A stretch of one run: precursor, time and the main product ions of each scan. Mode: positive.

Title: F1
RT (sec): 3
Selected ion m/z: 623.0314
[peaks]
Mz:540.0067 | int:999
Mz:623.0316 | int:993
Mz:477.9892 | int:412
Mz:558.0173 | int:354
Mz:393.9711 | int:232
Mz:475.9939 | int:219
Mz:455.9877 | int:181
Mz:415.9693 | int:153
Mz:541.0092 | int:134
Mz:331.9551 | int:131
Mz:413.9776 | int:129
Mz:351.9600 | int:94
Mz:457.9807 | int:72
Mz:269.9370 | int:66
Mz:289.9415 | int:66
Mz:478.9837 | int:53
Mz:395.9680 | int:47
Mz:559.0186 | int:46
Mz:291.9402 | int:46
Mz:494.0033 | int:44
Mz:373.9612 | int:43
Mz:329.9569 | int:39

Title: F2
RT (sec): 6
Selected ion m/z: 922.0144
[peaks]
Mz:922.0123 | int:999
Mz:789.9860 | int:98
Mz:769.2343 | int:54

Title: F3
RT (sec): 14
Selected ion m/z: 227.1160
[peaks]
Mz:110.0765 | int:999
Mz:156.0793 | int:151
Mz:122.0747 | int:139
Mz:95.0653 | int:104
Mz:181.1091 | int:67
Mz:114.0720 | int:66
Mz:111.0766 | int:41
Mz:164.0657 | int:38
Mz:110.1043 | int:36
Mz:164.0935 | int:35
Mz:111.0597 | int:31

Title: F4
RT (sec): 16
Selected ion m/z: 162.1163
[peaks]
Mz:162.1168 | int:999
Mz:102.0975 | int:712
Mz:103.0441 | int:635
Mz:103.0127 | int:61
Mz:160.0831 | int:54
Mz:121.0527 | int:46
Mz:112.0713 | int:45
Mz:137.0472 | int:43
Mz:146.0209 | int:39
Mz:141.0723 | int:39
Mz:110.0808 | int:38

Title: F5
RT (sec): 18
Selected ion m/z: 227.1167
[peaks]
Mz:110.0770 | int:999
Mz:142.0908 | int:668
Mz:114.0704 | int:392
Mz:156.0807 | int:181
Mz:122.0736 | int:140
Mz:111.0806 | int:94
Mz:210.0873 | int:77
Mz:115.0723 | int:75
Mz:111.0629 | int:70
Mz:137.0520 | int:70
Mz:164.0900 | int:63
Mz:130.0585 | int:60
Mz:181.0957 | int:58
Mz:209.1315 | int:52
Mz:116.0763 | int:49
Mz:139.0616 | int:40
Mz:227.1183 | int:37
Mz:110.0416 | int:35
Mz:121.0734 | int:35
Mz:147.0664 | int:34
Mz:156.0534 | int:33
Mz:166.0896 | int:33

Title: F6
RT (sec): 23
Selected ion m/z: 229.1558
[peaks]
Mz:229.1570 | int:999
Mz:142.0910 | int:813
Mz:118.0922 | int:216
Mz:143.0943 | int:164
Mz:110.0702 | int:141
Mz:114.0717 | int:95
Mz:114.0961 | int:84
Mz:122.0657 | int:62
Mz:146.9973 | int:55
Mz:205.0433 | int:55
Mz:150.0367 | int:53
Mz:156.1116 | int:52
Mz:138.1285 | int:51
Mz:144.0971 | int:51
Mz:97.0909 | int:50
Mz:117.0674 | int:48
Mz:168.0849 | int:47
Mz:111.0612 | int:47
Mz:193.0051 | int:47
Mz:183.9949 | int:46
Mz:144.9595 | int:45
Mz:174.9941 | int:45

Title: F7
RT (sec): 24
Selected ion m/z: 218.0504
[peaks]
Mz:121.0703 | int:999
Mz:103.0606 | int:328
Mz:201.0218 | int:126
Mz:122.0713 | int:122
Mz:120.0605 | int:56

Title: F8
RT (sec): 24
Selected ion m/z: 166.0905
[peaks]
Mz:103.0612 | int:999
Mz:120.0866 | int:843
Mz:121.0848 | int:147
Mz:104.0663 | int:137
Mz:95.0707 | int:104
Mz:103.0215 | int:100
Mz:118.0692 | int:78
Mz:150.0641 | int:66
Mz:120.0497 | int:62
Mz:120.1152 | int:52
Mz:119.0765 | int:50
Mz:119.0277 | int:49

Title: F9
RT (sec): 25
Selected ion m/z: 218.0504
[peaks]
Mz:121.0713 | int:999
Mz:103.0596 | int:209
Mz:122.0725 | int:109
Mz:201.0272 | int:86

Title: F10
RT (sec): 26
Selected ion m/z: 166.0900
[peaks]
Mz:120.0856 | int:999
Mz:103.0602 | int:571
Mz:121.0871 | int:121
Mz:104.0617 | int:66
Mz:120.0511 | int:52
Mz:119.0788 | int:32

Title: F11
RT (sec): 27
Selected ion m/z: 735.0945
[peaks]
Mz:114.0706 | int:999
Mz:622.0222 | int:224
Mz:115.0766 | int:140
Mz:336.8951 | int:71
Mz:188.0738 | int:67
Mz:291.0932 | int:62
Mz:114.0341 | int:60
Mz:390.0688 | int:59
Mz:274.0304 | int:55
Mz:280.9347 | int:54
Mz:160.0258 | int:53
Mz:362.0894 | int:52
Mz:451.0962 | int:52
Mz:339.0622 | int:52

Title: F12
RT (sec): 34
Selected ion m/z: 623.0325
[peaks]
Mz:623.0302 | int:999
Mz:540.0045 | int:948
Mz:477.9865 | int:402
Mz:558.0172 | int:307
Mz:393.9697 | int:225
Mz:475.9935 | int:185
Mz:455.9831 | int:154
Mz:415.9716 | int:150
Mz:541.0107 | int:128
Mz:331.9507 | int:126
Mz:413.9732 | int:103
Mz:351.9590 | int:101
Mz:457.9810 | int:65
Mz:289.9435 | int:58
Mz:373.9661 | int:54
Mz:287.9442 | int:51
Mz:125.9963 | int:49
Mz:353.9539 | int:45
Mz:333.9515 | int:41
Mz:559.0143 | int:38
Mz:245.9381 | int:38
Mz:329.9596 | int:36

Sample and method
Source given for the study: animalia
Mass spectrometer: maXis
Preparation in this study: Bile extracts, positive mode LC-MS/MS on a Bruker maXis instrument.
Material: bile
Method: positive mode LC-MS/MS, maXis
Data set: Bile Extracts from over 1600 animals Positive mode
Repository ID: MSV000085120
